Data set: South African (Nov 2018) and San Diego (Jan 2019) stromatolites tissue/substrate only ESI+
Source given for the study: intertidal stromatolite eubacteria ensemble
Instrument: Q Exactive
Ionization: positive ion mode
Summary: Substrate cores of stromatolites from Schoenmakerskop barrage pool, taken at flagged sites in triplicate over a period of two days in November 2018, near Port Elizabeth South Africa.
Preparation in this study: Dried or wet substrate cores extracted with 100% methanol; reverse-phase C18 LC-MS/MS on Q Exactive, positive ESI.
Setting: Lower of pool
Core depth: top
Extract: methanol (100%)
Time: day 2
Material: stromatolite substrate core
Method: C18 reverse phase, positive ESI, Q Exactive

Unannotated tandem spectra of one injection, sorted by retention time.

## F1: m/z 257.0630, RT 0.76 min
pic 105.0592 / 3
pic 127.0503 / 66
pic 140.0682 / 41
pic 155.0318 / 7
pic 239.0527 / 6
pic 257.0633 / 100

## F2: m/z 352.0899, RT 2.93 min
pic 235.9948 / 7
pic 247.9947 / 30
pic 265.0212 / 100
pic 307.0318 / 58

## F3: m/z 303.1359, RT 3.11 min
pic 159.0912 / 5
pic 212.1076 / 5
pic 215.0803 / 4
pic 229.1328 / 15
pic 243.1124 / 26
pic 257.1286 / 100
pic 285.1235 / 91

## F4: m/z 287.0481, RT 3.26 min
pic 81.0339 / 7
pic 150.9842 / 13
pic 162.9840 / 5
pic 178.9791 / 9
pic 179.0155 / 11
pic 180.9951 / 5
pic 192.9947 / 12
pic 219.0600 / 7
pic 223.0053 / 100
pic 241.0160 / 12
pic 246.0215 / 17
pic 264.0320 / 9

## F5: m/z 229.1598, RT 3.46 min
pic 81.0702 / 8
pic 105.0701 / 7
pic 119.0858 / 6
pic 129.0697 / 18
pic 131.0858 / 6
pic 145.1012 / 28
pic 147.1167 / 28
pic 155.0856 / 5
pic 157.1012 / 100
pic 159.1166 / 6
pic 165.1275 / 11
pic 169.1008 / 9
pic 175.1121 / 5
pic 183.1171 / 5
pic 185.1323 / 11
pic 211.1485 / 15
pic 212.2007 / 11
pic 229.1611 / 51

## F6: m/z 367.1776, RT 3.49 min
pic 77.0646 / 5
pic 147.9214 / 5
pic 163.8176 / 5
pic 192.9591 / 5
pic 201.9391 / 5
pic 213.0795 / 8
pic 229.0751 / 10
pic 240.7547 / 5
pic 241.1108 / 7
pic 251.0954 / 18
pic 255.0896 / 9
pic 269.1061 / 55
pic 287.1176 / 8
pic 293.8270 / 5
pic 331.1583 / 20
pic 349.1700 / 23
pic 367.1738 / 100

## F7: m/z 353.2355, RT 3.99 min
pic 312.0631 / 100
pic 317.1793 / 8
pic 335.1888 / 9
pic 353.2305 / 34

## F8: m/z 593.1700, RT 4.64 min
pic 121.0283 / 24
pic 175.0452 / 5
pic 385.1341 / 16
pic 411.1116 / 6
pic 412.1231 / 8
pic 413.1283 / 8
pic 415.1075 / 8
pic 439.1065 / 4
pic 447.1332 / 8
pic 477.1598 / 41
pic 478.1656 / 22
pic 487.1414 / 6
pic 505.1561 / 44
pic 506.1607 / 24
pic 533.1497 / 25
pic 561.1402 / 6
pic 565.1780 / 6
pic 593.1706 / 100

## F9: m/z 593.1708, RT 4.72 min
pic 121.0285 / 17
pic 127.1109 / 5
pic 359.1207 / 5
pic 385.1340 / 9
pic 387.1113 / 6
pic 411.1124 / 10
pic 412.1224 / 5
pic 413.1233 / 6
pic 415.1081 / 32
pic 477.1589 / 34
pic 478.1672 / 15
pic 488.1511 / 8
pic 505.1547 / 46
pic 506.1624 / 23
pic 533.1479 / 33
pic 534.1591 / 6
pic 561.1443 / 16
pic 593.1700 / 100

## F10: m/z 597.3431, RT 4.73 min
pic 465.2642 / 3
pic 535.3101 / 8
pic 553.3168 / 17
pic 561.3193 / 5
pic 579.2393 / 2
pic 579.3322 / 41
pic 597.3433 / 100

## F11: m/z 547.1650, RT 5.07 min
pic 396.1258 / 5
pic 397.1338 / 14
pic 398.1418 / 18
pic 490.1663 / 8
pic 491.1747 / 36
pic 502.1637 / 3
pic 518.1583 / 5
pic 519.1697 / 81
pic 547.1639 / 100

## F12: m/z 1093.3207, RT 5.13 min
pic 398.1431 / 4
pic 491.1748 / 20
pic 518.1600 / 5
pic 519.1697 / 49
pic 546.1565 / 22
pic 547.1644 / 100

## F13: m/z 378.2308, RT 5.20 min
pic 319.1944 / 56
pic 337.2049 / 100
pic 355.2158 / 59
pic 378.2336 / 6

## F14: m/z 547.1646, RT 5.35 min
pic 343.2208 / 5
pic 396.1250 / 3
pic 397.1333 / 9
pic 398.1424 / 14
pic 490.1639 / 5
pic 491.1751 / 38
pic 518.1628 / 7
pic 519.1693 / 70
pic 547.1633 / 100

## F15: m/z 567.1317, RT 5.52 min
pic 85.0895 / 5
pic 97.0287 / 5
pic 152.8626 / 7
pic 226.9518 / 6
pic 271.2796 / 6
pic 477.2495 / 7
pic 499.3135 / 17
pic 567.1316 / 100

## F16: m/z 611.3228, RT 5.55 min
pic 250.1362 / 5
pic 279.8430 / 5
pic 452.0091 / 6
pic 474.0063 / 6
pic 549.2905 / 9
pic 567.2954 / 14
pic 593.3112 / 32
pic 611.3220 / 100

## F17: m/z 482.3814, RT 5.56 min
pic 379.3182 / 31
pic 395.3131 / 100
pic 482.3815 / 36

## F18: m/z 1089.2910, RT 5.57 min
pic 489.1600 / 14
pic 517.1545 / 10
pic 528.1475 / 10
pic 544.1398 / 10
pic 545.1490 / 100

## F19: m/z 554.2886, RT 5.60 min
pic 383.3676 / 2
pic 410.2422 / 3
pic 430.4660 / 2
pic 437.2346 / 5
pic 473.0650 / 2
pic 481.2631 / 28
pic 481.9940 / 3
pic 497.2565 / 7
pic 507.2332 / 3
pic 525.2509 / 15
pic 539.2637 / 3
pic 554.2880 / 100

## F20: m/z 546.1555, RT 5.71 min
pic 193.1421 / 1
pic 230.0412 / 1
pic 396.1251 / 2
pic 397.1339 / 1
pic 400.1196 / 2
pic 425.1268 / 4
pic 472.1574 / 1
pic 473.1600 / 1
pic 482.0422 / 1
pic 489.1539 / 5
pic 490.1634 / 11
pic 500.1464 / 2
pic 501.1614 / 5
pic 516.1460 / 1
pic 517.1546 / 14
pic 518.1621 / 19
pic 529.1517 / 6
pic 546.1557 / 100

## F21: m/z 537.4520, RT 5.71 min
pic 78.0677 / 1
pic 93.0708 / 1
pic 177.0853 / 1
pic 193.0587 / 1
pic 243.2140 / 1
pic 421.2404 / 2
pic 434.3356 / 3
pic 435.2191 / 1
pic 449.2343 / 2
pic 449.3251 / 3
pic 450.3275 / 12
pic 494.2747 / 1
pic 519.2746 / 7
pic 537.4506 / 100

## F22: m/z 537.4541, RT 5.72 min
pic 243.7619 / 2
pic 350.8222 / 3
pic 421.2382 / 6
pic 434.3299 / 4
pic 449.2362 / 5
pic 450.3266 / 20
pic 519.2745 / 16
pic 537.4518 / 100

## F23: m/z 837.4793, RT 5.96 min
pic 161.9637 / 5
pic 234.0956 / 4
pic 524.2411 / 46
pic 527.2285 / 8
pic 542.2552 / 8
pic 543.2568 / 7
pic 587.2889 / 8
pic 597.2706 / 37
pic 600.2578 / 17
pic 615.2815 / 100
pic 618.2731 / 11
pic 633.2914 / 90

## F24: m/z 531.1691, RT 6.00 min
pic 264.3017 / 3
pic 332.1394 / 2
pic 353.2737 / 2
pic 381.1393 / 5
pic 382.1466 / 4
pic 397.1381 / 2
pic 398.1425 / 5
pic 410.1287 / 3
pic 474.1736 / 4
pic 475.1808 / 29
pic 486.1763 / 3
pic 502.1637 / 12
pic 503.1750 / 58
pic 531.1680 / 100

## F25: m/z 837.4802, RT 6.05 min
pic 524.2417 / 17
pic 542.2520 / 14
pic 543.2596 / 8
pic 597.2707 / 18
pic 600.2580 / 23
pic 615.2817 / 100
pic 633.2923 / 25

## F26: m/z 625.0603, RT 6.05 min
pic 96.8674 / 3
pic 134.0193 / 3
pic 487.1447 / 4
pic 488.1523 / 5
pic 505.3088 / 3
pic 515.1364 / 5
pic 569.0709 / 5
pic 596.0626 / 6
pic 597.0709 / 11
pic 608.0566 / 5
pic 625.0609 / 100

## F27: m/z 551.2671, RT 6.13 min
pic 175.1360 / 3
pic 252.7944 / 3
pic 256.9858 / 3
pic 407.2142 / 3
pic 423.2560 / 4
pic 435.2177 / 4
pic 451.2456 / 7
pic 495.2757 / 7
pic 523.2710 / 24
pic 533.2784 / 11
pic 551.2648 / 100

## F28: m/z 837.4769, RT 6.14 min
pic 210.8591 / 5
pic 386.4684 / 5
pic 475.4643 / 5
pic 524.2415 / 12
pic 542.2532 / 13
pic 543.2593 / 9
pic 597.2684 / 16
pic 600.2577 / 19
pic 615.2816 / 100
pic 633.2913 / 32
pic 728.8125 / 6

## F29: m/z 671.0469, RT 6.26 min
pic 94.8637 / 4
pic 112.8595 / 5
pic 173.9210 / 4
pic 425.3841 / 5
pic 459.1485 / 6
pic 487.1461 / 12
pic 488.1531 / 9
pic 515.1393 / 14
pic 615.0620 / 5
pic 641.0325 / 6
pic 642.0425 / 8
pic 654.0425 / 8
pic 671.0474 / 100

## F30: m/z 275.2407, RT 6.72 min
pic 80.9481 / 6
pic 85.1013 / 16
pic 183.1698 / 4
pic 275.2408 / 100

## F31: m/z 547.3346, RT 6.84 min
pic 111.0441 / 100
pic 194.9996 / 32
pic 251.0263 / 19
pic 269.0367 / 100
pic 547.3288 / 5

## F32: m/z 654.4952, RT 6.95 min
pic 144.1020 / 13
pic 145.1752 / 5
pic 155.0330 / 5
pic 236.1490 / 55
pic 291.7838 / 5
pic 318.9734 / 5
pic 372.2362 / 12
pic 390.2490 / 42
pic 442.0989 / 6
pic 482.3816 / 9
pic 499.3208 / 6
pic 500.3928 / 10
pic 612.4224 / 5
pic 654.4951 / 100

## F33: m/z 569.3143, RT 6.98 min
pic 95.0104 / 6
pic 106.9036 / 2
pic 158.9766 / 3
pic 196.9557 / 3
pic 216.9819 / 13
pic 221.9660 / 3
pic 273.0085 / 4
pic 289.0023 / 14
pic 331.3322 / 2
pic 569.3162 / 100

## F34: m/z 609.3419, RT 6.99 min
pic 234.9580 / 4
pic 367.3415 / 4
pic 537.3236 / 5
pic 565.3145 / 20
pic 591.3331 / 27
pic 609.3436 / 100

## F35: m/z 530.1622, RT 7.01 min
pic 91.8692 / 2
pic 127.9027 / 1
pic 147.0837 / 1
pic 362.8758 / 2
pic 384.1257 / 2
pic 409.1345 / 2
pic 425.1270 / 2
pic 471.1105 / 2
pic 473.1660 / 7
pic 474.1721 / 5
pic 485.1618 / 4
pic 501.1600 / 22
pic 502.1660 / 20
pic 530.1616 / 100

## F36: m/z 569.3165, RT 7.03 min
pic 95.0107 / 3
pic 126.9154 / 2
pic 150.1258 / 3
pic 208.8723 / 2
pic 216.9826 / 11
pic 260.9355 / 3
pic 261.9343 / 2
pic 289.0037 / 11
pic 291.0161 / 3
pic 352.1685 / 3
pic 569.3159 / 100

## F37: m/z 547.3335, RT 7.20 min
pic 111.0441 / 100
pic 194.9998 / 29
pic 251.0258 / 20
pic 269.0365 / 97

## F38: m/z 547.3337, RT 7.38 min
pic 111.0440 / 100
pic 194.9998 / 29
pic 251.0259 / 21
pic 269.0068 / 5
pic 269.0363 / 94
pic 547.3347 / 5

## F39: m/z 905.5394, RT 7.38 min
pic 254.0295 / 6
pic 284.3226 / 7
pic 293.2026 / 7
pic 524.2409 / 22
pic 542.2545 / 11
pic 543.2578 / 11
pic 553.0283 / 7
pic 587.1721 / 8
pic 597.2698 / 25
pic 600.2569 / 17
pic 615.2809 / 100
pic 633.2933 / 62

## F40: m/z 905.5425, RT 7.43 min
pic 524.2419 / 12
pic 542.2529 / 14
pic 543.2646 / 6
pic 587.2861 / 4
pic 597.2717 / 16
pic 600.2582 / 22
pic 615.2815 / 100
pic 633.2914 / 30

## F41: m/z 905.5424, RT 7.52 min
pic 524.2419 / 10
pic 542.2535 / 9
pic 543.2611 / 9
pic 597.2685 / 17
pic 600.2589 / 19
pic 615.2817 / 100
pic 633.2913 / 24

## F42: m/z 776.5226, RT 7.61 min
pic 184.0732 / 10
pic 349.1981 / 30
pic 461.2488 / 16
pic 655.5208 / 4
pic 689.4595 / 100
pic 702.4888 / 8
pic 776.5255 / 18

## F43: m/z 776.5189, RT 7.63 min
pic 120.0269 / 6
pic 184.0732 / 31
pic 282.2245 / 6
pic 349.1971 / 28
pic 461.2485 / 10
pic 689.4592 / 100
pic 702.5055 / 8
pic 776.5250 / 22

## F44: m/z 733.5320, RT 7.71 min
pic 96.0052 / 3
pic 184.0734 / 14
pic 185.0780 / 2
pic 238.8731 / 2
pic 341.2575 / 2
pic 378.2614 / 22
pic 415.1590 / 3
pic 449.5507 / 3
pic 518.2228 / 3
pic 532.5799 / 3
pic 598.8226 / 3
pic 603.8694 / 2
pic 646.5082 / 18
pic 659.5377 / 5
pic 660.5122 / 10
pic 733.5321 / 100

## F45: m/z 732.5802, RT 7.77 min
pic 75.0443 / 5
pic 86.0964 / 4
pic 113.0599 / 4
pic 119.0856 / 4
pic 184.0732 / 47
pic 389.2661 / 6
pic 391.2838 / 5
pic 645.5064 / 100
pic 658.5358 / 15
pic 732.5751 / 58

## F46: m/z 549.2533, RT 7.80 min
pic 213.0012 / 5
pic 269.0377 / 4
pic 340.3936 / 5
pic 358.6604 / 5
pic 421.2393 / 6
pic 476.2224 / 18
pic 477.2669 / 12
pic 493.2540 / 6
pic 503.2452 / 26
pic 521.2538 / 35
pic 549.2493 / 100

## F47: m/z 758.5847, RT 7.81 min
pic 86.0966 / 10
pic 184.0733 / 100
pic 671.5223 / 42
pic 684.5518 / 6
pic 758.5872 / 24

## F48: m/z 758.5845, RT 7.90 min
pic 86.0965 / 12
pic 113.0594 / 4
pic 124.9996 / 6
pic 184.0732 / 100
pic 389.2680 / 4
pic 671.5214 / 45
pic 684.5523 / 11
pic 758.5885 / 25

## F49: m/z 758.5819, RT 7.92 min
pic 86.0964 / 10
pic 124.9995 / 4
pic 184.0732 / 100
pic 671.5208 / 37
pic 684.5552 / 7
pic 758.5927 / 23

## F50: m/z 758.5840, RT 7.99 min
pic 86.0965 / 11
pic 124.9998 / 5
pic 184.0733 / 100
pic 671.5205 / 43
pic 684.5529 / 6

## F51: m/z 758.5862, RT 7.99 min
pic 86.0965 / 9
pic 124.9999 / 5
pic 184.0732 / 100
pic 671.5211 / 39
pic 684.5555 / 6
pic 758.5950 / 22

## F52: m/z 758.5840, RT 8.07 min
pic 86.0964 / 7
pic 124.9999 / 4
pic 184.0732 / 100
pic 671.5231 / 42
pic 684.5514 / 5
pic 758.5922 / 26

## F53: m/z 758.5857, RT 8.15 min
pic 86.0966 / 11
pic 125.0001 / 5
pic 184.0732 / 100
pic 671.5221 / 40
pic 684.5541 / 9
pic 758.5901 / 31

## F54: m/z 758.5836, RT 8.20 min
pic 86.0966 / 12
pic 113.0597 / 4
pic 125.0004 / 4
pic 184.0732 / 100
pic 671.5222 / 62
pic 684.5569 / 10
pic 758.5903 / 30

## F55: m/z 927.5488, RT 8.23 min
pic 214.8854 / 5
pic 338.6818 / 5
pic 353.0498 / 7
pic 418.3586 / 5
pic 529.2090 / 14
pic 558.2123 / 7
pic 571.2198 / 100
pic 588.2206 / 7
pic 589.2281 / 15
pic 617.2195 / 10
pic 631.2406 / 14
pic 638.0490 / 6
pic 649.2492 / 36
pic 772.5582 / 6

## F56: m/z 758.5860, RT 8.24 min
pic 86.0966 / 12
pic 124.9996 / 4
pic 184.0733 / 100
pic 671.5210 / 49
pic 684.5472 / 5
pic 758.5908 / 31

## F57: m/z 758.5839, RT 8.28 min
pic 86.0965 / 12
pic 124.9996 / 8
pic 184.0732 / 100
pic 671.5220 / 55
pic 684.5511 / 10
pic 758.5892 / 35

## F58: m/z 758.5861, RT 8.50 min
pic 86.0965 / 11
pic 113.0597 / 4
pic 124.9995 / 4
pic 184.0733 / 100
pic 389.2682 / 4
pic 415.2782 / 4
pic 671.5220 / 76
pic 684.5547 / 11
pic 758.5912 / 42

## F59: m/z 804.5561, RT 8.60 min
pic 142.1230 / 5
pic 236.1498 / 15
pic 349.1985 / 27
pic 461.2505 / 19
pic 717.4913 / 100
pic 730.5273 / 7
pic 786.5773 / 7

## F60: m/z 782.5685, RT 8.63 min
pic 84.0808 / 3
pic 144.1019 / 12
pic 236.1491 / 72
pic 456.3670 / 19
pic 474.3794 / 36
pic 494.3111 / 3
pic 512.3220 / 12
pic 691.5219 / 3
pic 693.5377 / 17
pic 747.5126 / 6
pic 750.5492 / 47
pic 765.5158 / 7
pic 782.5658 / 100
